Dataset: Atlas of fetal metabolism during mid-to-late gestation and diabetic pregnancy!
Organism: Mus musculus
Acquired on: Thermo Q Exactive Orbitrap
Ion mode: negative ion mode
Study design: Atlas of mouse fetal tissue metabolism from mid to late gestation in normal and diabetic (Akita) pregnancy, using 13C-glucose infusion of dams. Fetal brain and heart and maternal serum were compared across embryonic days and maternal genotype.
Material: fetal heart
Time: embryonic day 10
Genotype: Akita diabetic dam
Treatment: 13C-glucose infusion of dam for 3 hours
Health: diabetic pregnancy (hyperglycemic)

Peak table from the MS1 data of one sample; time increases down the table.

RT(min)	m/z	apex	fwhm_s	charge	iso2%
6.53	230.071	7.5e4	16	-	-
6.53	162.039	7.3e4	22	-	-
6.53	359.074	6.8e4	19	-	-
6.53	98.954	6.6e4	16	-	-
6.53	144.029	6.5e4	19	-	-
6.53	229.071	6.1e4	26	-	-
6.53	283.029	6.0e4	13	-	-
6.53	243.027	6.0e4	16	-	-
6.53	254.032	5.8e4	16	-	-
6.53	230.102	5.5e4	16	-	-
6.53	175.060	5.5e4	32	-	-
6.53	233.102	5.5e4	67	-	-
6.53	213.076	5.4e4	57	-	-
6.53	242.103	5.2e4	16	-	-
6.53	232.068	4.8e4	13	-	-
6.53	417.178	4.6e4	29	-	-
6.53	243.086	4.5e4	73	-	-
6.53	281.087	4.2e4	19	-	-
6.53	275.097	4.0e4	29	-	-
6.53	232.093	3.7e4	16	-	-
6.53	238.071	3.7e4	19	-	-
6.53	257.102	3.3e4	19	-	-
6.53	194.094	3.3e4	16	-	-
6.53	376.081	3.3e4	13	-	-
6.53	211.060	3.3e4	29	-	-
6.53	276.055	3.1e4	13	-	-
6.53	175.023	2.9e4	48	-	-
6.53	214.071	2.7e4	29	-	-
6.53	408.108	2.4e4	22	-	-
6.58	154.061	3.5e5	16	-	-
6.58	138.874	2.9e5	13	-	-
6.58	139.983	2.8e5	19	-	-
6.58	136.876	2.5e5	13	-	-
6.58	196.064	2.5e5	46	-	-
6.58	191.055	2.1e5	19	-	-
6.58	304.015	2.1e5	19	-	-
6.58	96.978	2.1e5	16	-	-
6.58	306.012	1.7e5	16	-	-
6.58	98.972	1.6e5	13	-	-
6.58	209.057	1.5e5	16	-	-
6.58	96.921	1.5e5	19	-	-
6.58	210.930	1.5e5	16	-	-
6.58	181.024	1.4e5	22	-	-
6.58	239.003	1.3e5	19	-	-
6.58	254.980	1.2e5	16	-	-
6.58	181.028	1.2e5	42	-	-
6.58	209.069	1.1e5	16	-	-
6.58	150.885	1.1e5	16	-	-
6.58	152.882	1.0e5	16	-	-
6.58	188.092	9.7e4	22	-	-
6.58	330.918	9.6e4	13	-	-
6.58	292.004	8.9e4	13	-	-
6.58	140.871	8.5e4	13	-	-
6.58	290.006	8.2e4	16	-	-
6.58	285.044	8.2e4	13	-	-
6.58	194.031	8.2e4	16	-	-
6.58	207.050	8.2e4	16	-	-
6.58	320.076	7.6e4	22	-	-
6.58	178.024	7.6e4	26	-	-
6.58	166.017	7.4e4	19	-	-
6.58	158.039	7.3e4	13	-	-
6.58	363.970	7.2e4	19	-	-
6.58	161.055	7.0e4	16	-	-
6.58	361.974	6.6e4	16	-	-
6.58	289.068	6.4e4	16	-	-
6.58	86.036	5.8e4	16	-	-
6.58	650.137	5.8e4	13	-	-
6.58	135.034	5.4e4	35	-	-
6.58	199.060	5.1e4	32	-	-
6.58	207.071	4.8e4	19	-	-
6.58	259.058	4.8e4	23	-	-
6.58	185.021	4.4e4	16	-	-
6.58	165.836	4.4e4	40	-	-
6.58	163.839	4.2e4	36	-	-
6.58	160.024	4.1e4	39	-	-
6.58	256.977	3.8e4	13	-	-
6.58	244.118	3.8e4	22	-	-
6.58	172.829	3.5e4	29	-	-
6.58	346.890	3.5e4	22	-	-
6.58	358.125	3.3e4	42	-	-
6.58	223.023	3.0e4	26	-	-
6.58	207.040	2.8e4	19	-	-
6.58	257.041	2.8e4	16	-	-
6.58	204.050	2.8e4	22	-	-
6.58	174.076	2.7e4	13	-	-
6.58	457.144	2.7e4	16	-	-
6.58	241.071	2.5e4	60	-	-
6.58	152.871	2.2e4	19	-	-
6.63	406.127	2.9e5	19	1	-
6.63	232.998	2.6e5	13	-	-
6.63	130.888	2.5e5	40	-	-
6.63	132.945	2.0e5	19	-	-
6.63	128.891	2.0e5	40	-	-
6.63	211.000	1.7e5	19	-	-
6.63	146.865	1.6e5	40	-	-
6.63	205.074	1.5e5	16	-	-
6.63	144.868	1.4e5	43	-	-
6.63	132.885	1.0e5	36	-	-
6.63	207.029	9.7e4	26	-	-
6.63	187.091	8.9e4	22	-	-
6.63	134.942	7.9e4	22	-	-
6.63	252.941	7.1e4	22	-	-
6.63	152.994	6.3e4	16	-	-
6.63	108.900	6.0e4	33	-	-
6.63	110.897	5.5e4	29	-	-
6.63	78.957	5.2e4	16	-	-
6.63	148.862	4.4e4	29	-	-
6.63	271.118	3.9e4	22	-	-
6.63	163.001	3.7e4	22	-	-
6.63	178.053	3.6e4	22	-	-
6.63	378.096	3.5e4	13	-	-
6.63	152.047	3.0e4	16	-	-
6.63	232.035	2.4e4	19	-	-
6.69	205.036	5.1e5	16	2	-
6.69	225.064	3.6e5	29	-	-
6.69	181.070	3.2e5	26	1	9
6.69	220.057	2.4e5	29	-	-
6.69	178.071	2.2e5	19	-	-
6.69	96.965	1.8e5	13	-	-
6.69	96.994	1.7e5	16	-	-
6.69	98.976	1.3e5	13	-	-
6.69	222.064	1.2e5	22	-	-
6.69	202.038	9.3e4	16	-	-
6.69	443.026	8.9e4	26	-	-
6.69	135.046	8.3e4	32	-	-
6.69	96.955	7.8e4	22	-	-
6.69	222.055	7.7e4	22	-	-
6.69	98.991	6.6e4	46	-	-
6.69	166.060	6.5e4	23	-	-
6.69	96.963	6.2e4	36	-	-
6.69	198.953	5.3e4	26	-	-
6.69	214.048	5.2e4	33	-	-
6.69	135.023	5.1e4	42	-	-
6.69	132.065	5.0e4	23	-	-
6.69	122.071	4.7e4	13	-	-
6.69	135.033	4.1e4	42	-	-
6.69	204.035	3.6e4	13	-	-
6.69	208.060	3.4e4	26	-	-
6.69	224.061	3.3e4	19	-	-
6.69	196.060	3.0e4	35	-	-
6.74	201.076	4.3e5	22	1	-
6.74	210.003	1.1e5	19	-	-
6.74	282.118	1.0e5	22	-	-
6.74	347.102	6.5e4	29	-	-
6.74	330.060	5.8e4	19	-	-
6.74	378.081	4.5e4	19	-	-
6.74	212.056	3.4e4	36	-	-
6.74	166.013	3.4e4	26	-	-
6.74	134.986	2.7e4	13	-	-
6.79	127.025	4.1e5	29	-	-
6.79	96.959	3.1e5	13	-	-
6.79	96.980	3.0e5	23	-	-
6.79	96.943	2.4e5	16	-	-
6.79	182.937	3.5e4	27	-	-
6.79	191.066	3.2e4	23	-	-
6.79	346.070	3.0e4	13	-	-
6.85	98.977	1.0e5	13	-	-
6.85	196.039	9.4e4	29	-	-
6.85	98.939	8.9e4	23	-	-
6.85	98.962	7.0e4	17	-	-
6.85	286.879	6.7e4	26	-	-
6.85	288.876	5.4e4	26	-	-
6.85	157.060	1.7e4	13	-	-
6.90	280.103	3.5e5	20	-	-
6.90	96.978	3.3e5	33	-	-
6.90	286.123	2.4e5	20	-	-
6.90	96.966	2.3e5	24	-	-
6.90	96.994	1.5e5	20	-	-
6.90	281.106	1.2e5	20	-	-
6.90	249.056	8.4e4	46	-	-
6.90	282.110	7.5e4	20	-	-
6.90	257.054	6.3e4	30	-	-
6.90	283.113	6.2e4	20	-	-
6.90	160.060	4.5e4	36	-	-
6.90	131.888	2.8e4	29	-	-
6.90	693.999	2.2e4	23	-	-
6.90	316.079	2.1e4	16	-	-
6.90	114.029	2.0e4	17	-	-
6.90	130.924	1.9e4	17	-	-
6.90	251.053	1.7e4	13	-	-
6.96	96.958	3.6e5	24	-	-
6.96	216.030	2.1e5	17	-	-
6.96	184.060	1.3e5	42	-	-
6.96	326.064	8.6e4	17	-	-
6.96	321.048	7.5e4	20	-	-
6.96	172.039	7.4e4	17	-	-
6.96	258.977	7.2e4	13	-	-
6.96	250.092	7.1e4	24	-	-
6.96	290.088	6.1e4	20	-	-
6.96	311.108	6.0e4	17	-	-
6.96	256.112	5.4e4	17	-	-
6.96	250.049	4.1e4	40	-	-
6.96	837.337	2.8e4	20	-	-
6.96	127.075	2.7e4	17	-	-
6.96	838.668	2.5e4	23	-	-
6.96	184.014	2.0e4	17	-	-
7.02	96.979	4.3e5	29	-	-
7.02	74.939	4.2e5	24	-	-
7.02	218.940	3.4e5	39	-	-
7.02	308.098	3.0e5	20	1	-
